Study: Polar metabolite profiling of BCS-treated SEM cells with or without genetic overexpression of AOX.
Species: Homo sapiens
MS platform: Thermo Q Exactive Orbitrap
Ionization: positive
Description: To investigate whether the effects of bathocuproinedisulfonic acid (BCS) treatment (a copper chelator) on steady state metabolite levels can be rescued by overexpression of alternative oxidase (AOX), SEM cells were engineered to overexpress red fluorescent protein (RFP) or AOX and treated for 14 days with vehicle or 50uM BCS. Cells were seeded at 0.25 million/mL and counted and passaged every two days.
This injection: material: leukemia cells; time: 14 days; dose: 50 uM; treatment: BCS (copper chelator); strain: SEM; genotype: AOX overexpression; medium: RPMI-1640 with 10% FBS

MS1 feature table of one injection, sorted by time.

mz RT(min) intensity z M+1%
386.990 10.69 7.7e4 - -
398.991 10.69 6.0e4 - -
386.094 10.69 5.7e4 - -
277.200 10.69 4.6e4 - -
130.122 10.69 4.0e4 - -
134.027 10.69 3.8e4 - -
310.221 10.69 3.6e4 - -
219.133 10.69 3.3e4 - -
299.036 10.72 2.2e5 - -
184.048 10.72 2.2e5 - -
225.070 10.72 4.4e4 - -
198.097 10.72 4.0e4 - -
245.056 10.72 3.9e4 - -
262.139 10.74 7.7e4 - -
315.010 10.74 5.9e4 - -
152.070 10.74 3.7e4 - -
252.997 10.74 3.6e4 - -
294.081 10.74 3.3e4 - -
300.890 10.74 3.2e4 - -
142.948 10.77 1.3e5 - -
277.054 10.77 9.9e4 - -
304.160 10.77 6.2e4 - -
322.111 10.79 8.4e4 - -
176.139 10.79 6.6e4 - -
210.100 10.79 3.6e4 - -
220.925 10.79 3.4e4 - -
389.128 10.82 8.7e4 - -
203.006 10.82 3.3e4 - -
447.065 10.85 2.8e5 1 14
324.057 10.85 1.3e5 - -
346.039 10.85 6.2e4 - -
171.005 10.85 4.3e4 - -
504.963 10.85 3.3e4 - -
112.050 10.87 3.2e4 - -
98.096 10.90 4.0e4 - -
162.997 10.90 3.2e4 - -
202.107 10.90 3.1e4 - -
252.992 10.92 4.3e5 - -
181.008 10.92 2.9e5 - -
313.028 10.92 1.3e5 - -
482.995 10.92 1.1e5 - -
468.998 10.92 8.9e4 - -
268.966 10.92 8.6e4 - -
414.949 10.92 7.6e4 - -
392.967 10.92 7.1e4 - -
461.000 10.92 6.2e4 - -
476.977 10.92 5.3e4 - -
196.982 10.92 4.7e4 - -
436.930 10.92 4.5e4 - -
276.154 10.92 4.2e4 - -
360.138 10.92 3.6e4 - -
216.017 10.92 3.3e4 - -
273.036 10.95 3.6e5 1 9
246.984 10.95 2.7e5 - -
447.016 10.95 1.0e5 - -
205.081 10.95 7.6e4 - -
454.996 10.95 6.8e4 - -
165.051 10.95 5.4e4 - -
200.041 10.95 5.4e4 - -
235.153 10.95 5.1e4 - -
208.045 10.95 4.1e4 - -
408.004 10.95 3.9e4 - -
403.303 10.95 3.7e4 - -
291.046 10.95 3.6e4 - -
449.336 10.95 3.4e4 - -
183.078 10.95 3.2e4 - -
210.060 10.97 3.1e5 - -
442.061 10.97 9.9e4 - -
260.196 10.97 5.5e4 - -
462.990 10.97 4.6e4 - -
190.034 10.97 4.1e4 - -
225.071 10.97 3.6e4 - -
226.055 11.00 4.0e5 - -
254.086 11.00 6.5e4 - -
365.080 11.00 5.3e4 - -
611.019 11.00 4.4e4 - -
725.920 11.00 4.1e4 - -
296.063 11.00 3.6e4 - -
759.966 11.02 1.6e5 1 28
775.944 11.02 4.7e4 - -
589.949 11.02 4.5e4 - -
489.083 11.02 4.0e4 - -
126.127 11.02 3.3e4 - -
212.105 11.02 3.1e4 - -
213.098 11.05 3.6e5 1 11
753.962 11.05 1.3e5 - -
567.058 11.05 8.1e4 - -
746.094 11.05 6.7e4 - -
212.084 11.05 3.6e4 - -
247.226 11.05 3.4e4 - -
216.122 11.05 3.1e4 - -
230.138 11.05 3.1e4 - -
627.944 11.07 2.6e5 1 26
589.041 11.07 1.7e5 1 18
97.991 11.07 9.6e4 - -
508.032 11.07 7.7e4 - -
174.992 11.07 3.8e4 - -
271.226 11.07 3.4e4 - -
589.006 11.10 2.6e5 1 26
546.998 11.10 1.6e5 1 26
551.951 11.10 1.6e5 1 30
567.966 11.10 1.2e5 - -
97.028 11.10 7.9e4 - -
545.952 11.10 7.6e4 - -
586.973 11.10 7.2e4 - -
911.998 11.10 5.7e4 - -
426.989 11.10 4.6e4 - -
97.027 11.10 4.6e4 - -
186.112 11.10 3.5e4 - -
525.029 11.10 3.1e4 - -
191.066 11.13 1.1e5 - -
164.128 11.13 7.3e4 - -
382.076 11.13 5.3e4 - -
507.961 11.13 5.1e4 - -
405.297 11.13 3.2e4 - -
286.116 11.15 4.7e4 - -
348.068 11.18 2.4e5 - -
391.042 11.18 1.5e5 - -
176.037 11.18 5.0e4 - -
178.159 11.18 3.8e4 - -
563.918 11.18 3.5e4 - -
364.064 11.20 7.0e4 - -
649.926 11.20 5.2e4 - -
281.098 11.20 4.5e4 - -
538.083 11.20 4.4e4 - -
567.925 11.20 3.2e4 - -
177.050 11.23 3.4e5 - -
134.045 11.23 2.8e5 - -
303.046 11.23 2.3e5 - -
159.040 11.23 4.8e4 - -
266.088 11.23 4.4e4 - -
429.038 11.23 4.3e4 - -
215.006 11.23 3.7e4 - -
199.032 11.25 3.5e5 - -
343.038 11.25 5.8e4 - -
223.063 11.25 3.1e4 - -
184.180 11.28 1.0e5 - -
179.063 11.28 3.5e4 - -
781.949 11.28 3.2e4 - -
175.180 11.30 9.0e4 - -
319.112 11.30 7.7e4 - -
250.092 11.30 4.1e4 - -
399.142 11.30 3.3e4 - -
362.118 11.33 4.1e5 1 12
375.112 11.33 9.3e4 - -
744.078 11.33 5.5e4 - -
284.098 11.33 3.7e4 - -
377.164 11.33 3.3e4 - -
450.017 11.36 4.2e4 - -
431.100 11.36 3.7e4 - -
529.988 11.38 5.1e4 - -
343.052 11.41 4.8e5 1 12
631.165 11.41 2.1e5 - -
175.144 11.41 1.4e5 - -
363.149 11.41 1.2e5 - -
470.078 11.41 9.8e4 - -
287.086 11.41 7.3e4 - -
408.159 11.41 6.3e4 - -
309.039 11.41 4.7e4 - -
538.163 11.41 4.2e4 - -
158.044 11.41 3.9e4 - -
330.028 11.43 5.2e4 - -
187.000 11.43 4.8e4 - -
263.087 11.46 3.2e4 - -
181.008 11.48 2.5e5 - -
299.111 11.48 4.3e4 - -
617.942 11.51 1.3e5 - -
404.023 11.51 1.0e5 - -
290.145 11.51 9.4e4 - -
142.948 11.53 5.2e4 - -
484.275 11.56 8.7e4 - -
188.175 11.59 4.5e5 - -
162.076 11.59 2.5e5 - -
706.076 11.59 1.1e5 - -
617.691 11.59 5.3e4 - -
203.150 11.61 3.8e5 1 9
243.964 11.61 9.9e4 - -
648.130 11.61 4.5e4 - -
221.003 11.61 3.1e4 - -
645.126 11.64 1.4e5 1 25
746.093 11.64 1.1e5 1 26
129.138 11.64 7.4e4 - -
706.362 11.66 8.9e4 - -
340.079 11.66 6.8e4 - -
706.648 11.66 3.2e4 - -
180.086 11.69 3.1e5 - -
255.008 11.69 8.8e4 - -
740.005 11.69 5.0e4 - -
761.982 11.69 3.3e4 - -
174.997 11.71 1.6e5 - -
211.018 11.71 1.1e5 - -
618.193 11.71 1.0e5 - -
238.037 11.71 8.3e4 - -
193.008 11.71 6.9e4 - -
160.075 11.71 5.5e4 - -
988.107 11.71 4.0e4 - -
618.318 11.74 6.1e4 - -
618.443 11.74 5.3e4 - -
487.027 11.74 3.6e4 - -
157.170 11.77 5.7e4 - -
